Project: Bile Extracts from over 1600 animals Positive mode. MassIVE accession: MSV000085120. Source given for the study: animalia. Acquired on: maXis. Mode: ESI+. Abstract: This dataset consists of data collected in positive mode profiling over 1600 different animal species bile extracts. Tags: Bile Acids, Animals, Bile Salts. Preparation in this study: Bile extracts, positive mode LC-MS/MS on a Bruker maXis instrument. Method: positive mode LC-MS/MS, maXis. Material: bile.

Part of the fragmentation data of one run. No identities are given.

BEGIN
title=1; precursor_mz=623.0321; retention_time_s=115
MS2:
125.9932/7
269.9380/4
287.9438/6
289.9402/8
290.9259/5
329.9615/5
331.9540/12
351.9569/9
391.9799/5
393.9683/23
395.9659/6
413.9753/16
415.9721/16
455.9864/21
457.9779/6
475.9933/30
477.9876/39
478.9903/6
540.0074/100
541.0101/11
558.0167/42
623.0312/88
END

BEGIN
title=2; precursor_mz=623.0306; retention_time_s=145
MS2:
269.9411/6
274.9295/6
287.9462/5
289.9404/8
290.9211/5
329.9576/5
331.9544/11
351.9593/10
352.9456/5
353.9563/5
393.9691/22
395.9670/6
413.9744/13
415.9693/19
455.9866/21
457.9851/7
475.9942/20
477.9870/41
540.0067/100
541.0098/13
558.0168/36
623.0321/88
END

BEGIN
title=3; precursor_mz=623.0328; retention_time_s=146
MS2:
125.9936/5
269.9403/5
289.9384/6
291.9376/5
331.9529/13
351.9574/9
353.9546/7
373.9672/5
393.9702/25
395.9630/5
413.9751/14
415.9737/13
455.9839/22
457.9817/6
475.9928/25
477.9869/40
478.9927/5
540.0055/100
541.0042/10
558.0168/33
559.0157/5
623.0318/90
END

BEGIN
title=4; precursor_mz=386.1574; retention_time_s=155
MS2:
102.0563/5
110.1012/5
112.0486/6
117.0737/4
132.0837/4
136.0628/5
156.0984/12
182.1178/50
183.0657/5
183.1145/8
184.0576/4
194.1225/6
197.1134/5
206.0670/5
206.1010/17
214.1036/9
214.1436/100
215.1486/10
250.1041/4
252.1110/6
265.0873/4
271.1075/4
END

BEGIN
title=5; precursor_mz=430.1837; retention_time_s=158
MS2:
102.0581/9
128.0809/10
155.1106/8
166.1055/8
167.1234/8
175.1186/8
195.0865/8
198.1508/72
199.1484/11
212.1648/9
240.1529/11
242.1495/11
258.1153/12
258.1695/100
259.1459/10
259.1764/15
269.0751/8
271.0724/10
276.1524/9
278.0549/8
282.1090/8
430.1803/9
END

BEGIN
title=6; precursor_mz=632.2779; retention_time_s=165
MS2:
102.0572/46
144.0680/15
172.0601/100
173.0802/10
197.1219/14
203.1012/19
203.1435/10
231.0642/9
231.0993/27
241.0769/34
243.1373/17
259.0908/70
260.0999/19
272.1206/9
301.1018/97
302.1055/15
327.1695/10
330.0563/11
352.1090/12
430.0729/11
430.1507/23
587.3051/10
END

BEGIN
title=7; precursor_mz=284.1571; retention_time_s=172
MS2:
110.0574/4
112.0494/4
115.0524/10
124.0539/16
124.1130/4
140.0676/4
152.0401/5
153.0611/5
158.0934/6
170.0586/100
171.0601/11
172.0682/7
179.0758/4
184.0629/6
186.0843/8
190.1304/4
220.1424/4
224.0913/5
237.1598/5
265.1058/4
265.1520/4
284.1591/13
END

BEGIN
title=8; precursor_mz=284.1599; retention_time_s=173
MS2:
109.1032/7
110.0748/5
115.0523/6
124.0519/15
125.0568/5
138.0605/6
140.0898/6
142.1258/6
152.0495/6
158.0951/8
163.0831/6
164.0741/6
170.0549/100
171.0563/10
182.0984/7
185.0850/6
186.0870/17
206.0802/5
223.1407/5
238.1162/6
238.1559/5
284.1620/21
END

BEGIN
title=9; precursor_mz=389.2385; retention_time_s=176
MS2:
132.0831/10
141.0669/9
159.0768/13
173.1341/12
177.0885/48
178.0514/10
178.0981/12
180.1374/34
185.1660/100
186.1673/10
187.0715/16
187.1107/12
195.0038/15
198.1337/10
201.1228/12
213.0970/11
213.1578/19
220.1340/17
234.1384/11
237.1974/40
260.1525/16
317.1680/20
END

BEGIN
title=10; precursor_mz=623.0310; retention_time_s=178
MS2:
287.9438/6
289.9435/8
311.9521/5
329.9614/5
331.9532/10
333.9493/6
351.9612/12
353.9592/5
391.9724/5
393.9686/25
413.9756/15
415.9722/17
455.9864/22
457.9829/8
475.9935/24
477.9882/37
478.9884/5
540.0052/100
541.0078/13
558.0166/37
559.0240/5
623.0321/95
END

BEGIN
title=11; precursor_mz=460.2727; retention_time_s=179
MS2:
129.1058/13
131.0797/60
136.0688/13
155.0827/14
159.0768/79
161.0928/22
175.1266/11
185.1292/11
185.1677/100
186.1719/14
201.0887/11
201.1248/21
213.1573/38
242.1472/10
248.1329/28
254.1231/18
258.1013/18
266.1473/24
272.1382/14
282.1795/15
343.1932/11
443.1841/12
END

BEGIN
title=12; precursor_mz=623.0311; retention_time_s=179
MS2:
269.9409/6
287.9447/5
289.9461/6
290.9293/5
291.9367/7
329.9601/7
331.9557/11
351.9567/9
352.9498/5
353.9587/6
373.9677/5
393.9694/23
413.9750/17
415.9719/17
455.9909/21
457.9826/7
475.9933/24
477.9903/41
540.0054/100
541.0116/11
558.0164/38
623.0341/91
END
